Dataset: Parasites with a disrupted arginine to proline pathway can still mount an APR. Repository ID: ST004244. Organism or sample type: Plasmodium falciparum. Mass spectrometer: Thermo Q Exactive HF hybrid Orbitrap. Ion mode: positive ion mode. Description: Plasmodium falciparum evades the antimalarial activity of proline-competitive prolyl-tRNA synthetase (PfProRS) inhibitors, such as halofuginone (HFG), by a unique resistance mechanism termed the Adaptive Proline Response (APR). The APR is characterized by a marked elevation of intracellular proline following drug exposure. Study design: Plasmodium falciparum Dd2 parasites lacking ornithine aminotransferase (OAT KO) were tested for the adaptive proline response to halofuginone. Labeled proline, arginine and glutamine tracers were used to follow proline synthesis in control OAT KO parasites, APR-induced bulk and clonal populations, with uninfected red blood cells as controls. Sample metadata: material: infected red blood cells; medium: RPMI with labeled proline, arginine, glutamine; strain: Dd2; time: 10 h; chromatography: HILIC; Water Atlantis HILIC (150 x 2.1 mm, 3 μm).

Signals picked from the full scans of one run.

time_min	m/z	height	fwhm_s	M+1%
2.74	251.185	7.5e5	4	-
2.74	74.352	4.9e5	5	-
2.74	667.139	4.2e5	17	69
2.74	186.221	3.2e6	2	-
2.74	697.209	1.5e6	14	42
2.74	614.180	1.5e6	14	37
2.74	667.183	1.0e6	13	38
2.74	674.133	5.5e5	17	43
2.74	197.173	4.4e5	9	-
2.74	632.170	4.1e5	15	-
2.75	74.352	4.9e5	8	-
2.75	171.149	9.7e5	2	-
2.76	158.027	8.4e5	3	-
2.76	172.133	6.4e5	3	-
2.76	195.087	1.8e6	1	-
2.76	179.128	1.2e6	2	-
2.77	100.075	2.6e6	1	-
2.78	158.027	9.4e5	1	-
2.78	250.987	9.2e5	1	-
2.78	141.000	3.6e5	3	-
2.79	153.077	6.5e5	9	-
2.79	186.221	3.3e6	3	-
2.79	251.185	8.5e5	10	14
2.79	158.027	7.4e5	1	-
2.79	171.149	6.4e5	3	-
2.81	100.075	2.8e6	2	-
2.83	250.987	1.1e6	3	-
2.83	196.169	3.0e6	10	-
2.84	158.027	1.1e6	5	-
2.84	171.149	4.4e5	18	-
2.85	74.096	7.8e5	2	-
2.85	100.075	3.0e6	2	6
2.86	100.075	3.0e6	1	6
2.88	179.128	1.9e6	11	-
2.88	250.987	1.7e6	3	-
2.88	195.088	1.7e6	5	-
2.88	199.188	5.1e5	1	-
2.88	74.096	6.7e5	2	-
2.89	125.091	1.4e6	1	-
2.90	196.169	2.9e6	7	-
2.90	100.075	3.1e6	3	-
2.90	193.143	5.6e5	13	-
2.91	158.027	9.8e5	3	-
2.91	120.045	6.0e5	3	-
2.91	250.987	2.0e6	2	-
2.92	267.097	1.5e6	4	-
2.94	74.096	6.8e5	4	-
2.95	340.046	4.6e5	38	-
2.95	267.097	2.1e6	2	-
2.95	142.122	4.0e5	11	-
2.95	309.226	3.5e5	16	20
2.97	100.075	2.9e6	3	-
2.97	158.027	9.9e5	4	-
2.97	118.065	5.0e5	11	-
2.97	120.045	8.9e5	4	-
2.98	195.088	1.7e6	4	-
2.98	444.056	3.4e5	38	-
2.99	267.097	2.2e6	2	-
3.00	165.112	1.1e6	3	-
3.00	197.173	3.6e5	2	-
3.01	267.097	2.3e6	1	-
3.02	74.060	5.3e5	2	5
3.02	197.173	3.9e5	3	-
3.04	250.987	2.7e6	7	-
3.04	195.088	1.8e6	3	-
3.04	265.003	9.4e5	14	-
3.04	74.096	6.8e5	8	-
3.04	74.060	5.7e5	6	-
3.04	100.075	3.1e6	5	-
3.04	196.169	3.0e6	11	-
3.04	165.112	1.7e6	3	-
3.04	153.077	6.2e5	18	-
3.04	118.065	4.9e5	7	-
3.07	267.097	3.3e6	4	-
3.07	250.987	2.7e6	3	-
3.07	120.045	1.5e6	9	-
3.07	127.050	3.5e5	7	-
3.08	158.027	1.0e6	6	-
3.10	267.097	3.3e6	2	13
3.10	165.112	1.8e6	3	-
3.10	195.088	1.7e6	1	-
3.10	683.193	4.9e5	13	-
3.10	347.123	4.8e5	6	21
3.10	192.051	1.1e6	5	8
3.10	113.034	3.8e5	7	-
3.11	100.075	3.0e6	4	-
3.11	199.188	5.6e5	28	7
3.12	100.076	2.7e6	2	-
3.12	630.191	6.7e5	12	43
3.12	338.049	5.6e5	27	-
3.12	195.087	1.8e6	2	-
3.12	446.053	4.1e5	21	-
3.14	165.112	1.5e6	1	-
3.15	674.133	5.0e5	6	-
3.15	74.096	5.2e5	4	-
3.16	165.112	1.6e6	5	-
3.17	100.075	2.8e6	4	-
3.17	118.065	4.5e5	3	-
3.17	216.085	5.6e5	1	-
3.18	158.027	9.5e5	1	-
3.18	195.087	1.4e6	2	-
3.18	697.209	1.0e6	10	44
3.20	74.352	1.2e6	6	-
3.21	158.027	1.1e6	2	-
3.23	216.085	5.9e5	3	-
3.24	125.090	1.6e6	7	-
3.25	196.169	2.7e6	2	-
3.27	118.065	4.4e5	3	-
3.27	100.075	2.6e6	3	-
3.28	158.027	8.6e5	2	-
3.29	74.352	1.3e6	6	-
3.30	102.128	5.6e5	5	-
3.31	653.141	1.5e6	15	-
3.31	649.149	3.4e5	18	-
3.31	667.183	2.8e6	26	40
3.31	650.156	6.6e5	26	34
3.31	657.202	6.3e5	11	43
3.31	154.042	5.8e5	15	-
3.31	74.463	5.0e5	10	-
3.31	74.574	4.3e5	21	-
3.31	167.293	3.9e5	22	23
3.31	154.044	3.7e5	17	11
3.31	74.464	3.7e5	13	-
3.31	74.574	3.6e5	21	-
3.32	195.087	9.3e5	4	-
3.32	186.221	3.0e6	4	-
3.32	74.352	1.2e6	1	-
3.32	74.096	3.4e5	4	-
3.33	666.132	6.6e5	28	-
3.34	216.085	6.2e5	8	-
3.35	118.065	5.0e5	5	-
3.37	158.027	1.0e6	6	-
3.37	216.085	5.9e5	1	-
3.39	125.090	1.5e6	5	-
3.40	141.000	4.4e5	27	-
3.40	74.352	1.2e6	4	-
3.40	669.152	3.5e5	4	-
3.40	667.139	8.0e5	30	-
3.41	118.065	4.6e5	4	-
3.41	100.075	2.8e6	7	-
3.42	216.085	7.0e5	19	-
3.44	74.464	4.4e5	5	-
3.45	158.027	1.2e6	8	-
3.45	102.128	6.7e5	3	-
3.45	125.090	1.4e6	4	-
3.45	74.096	3.7e5	5	-
3.48	195.087	1.3e6	6	-
3.48	74.352	1.1e6	7	-
3.51	114.091	2.8e6	2	-
3.52	195.088	1.3e6	2	-
3.53	102.128	7.9e5	4	-
3.54	187.225	6.0e5	13	-
3.54	153.077	4.6e5	19	-
3.55	102.128	7.6e5	2	-
3.55	74.096	4.1e5	4	-
3.56	195.087	1.3e6	2	-
3.56	74.352	5.3e5	7	-
3.57	74.352	8.9e5	14	-
3.57	74.463	3.5e5	3	-
3.59	158.027	9.5e5	2	-
3.60	102.128	7.7e5	2	9
3.60	250.987	4.7e5	6	-
3.62	195.088	1.4e6	2	-
3.62	153.077	4.8e5	8	-
3.62	158.027	1.1e6	4	-
3.62	74.096	4.0e5	2	-
3.63	102.128	7.8e5	3	-
3.64	118.065	5.4e5	4	-
3.65	250.987	7.1e5	3	-
3.66	74.096	4.3e5	6	-
3.66	187.225	8.0e5	1	-
3.69	125.090	1.2e6	11	-
3.69	227.175	8.5e5	10	13
3.71	158.027	1.0e6	6	-
3.71	141.000	3.8e5	9	-
3.73	195.087	1.4e6	4	-
3.73	187.225	9.6e5	4	-
3.73	250.987	9.5e5	5	4
3.73	102.128	6.7e5	1	-
3.77	250.987	1.1e6	3	-
3.77	74.096	4.1e5	3	-
3.77	153.077	5.7e5	18	-
3.78	195.087	1.5e6	5	10
3.79	125.090	1.5e6	1	-
3.79	118.065	5.0e5	3	-
3.82	187.225	1.0e6	2	-
3.82	102.128	7.1e5	6	-
3.82	118.065	4.6e5	1	-
3.82	100.075	2.8e6	1	7
3.83	158.027	1.0e6	3	-
3.83	674.196	5.6e5	23	-
3.83	118.065	5.1e5	2	-
3.84	115.095	1.5e6	1	-
3.84	141.000	4.2e5	2	-
3.84	100.075	3.1e6	3	6
3.84	196.169	2.9e6	34	14
3.85	74.096	4.4e5	4	-
3.86	123.055	2.4e6	2	-
3.87	115.095	7.3e5	2	-
3.87	673.694	5.6e5	24	-
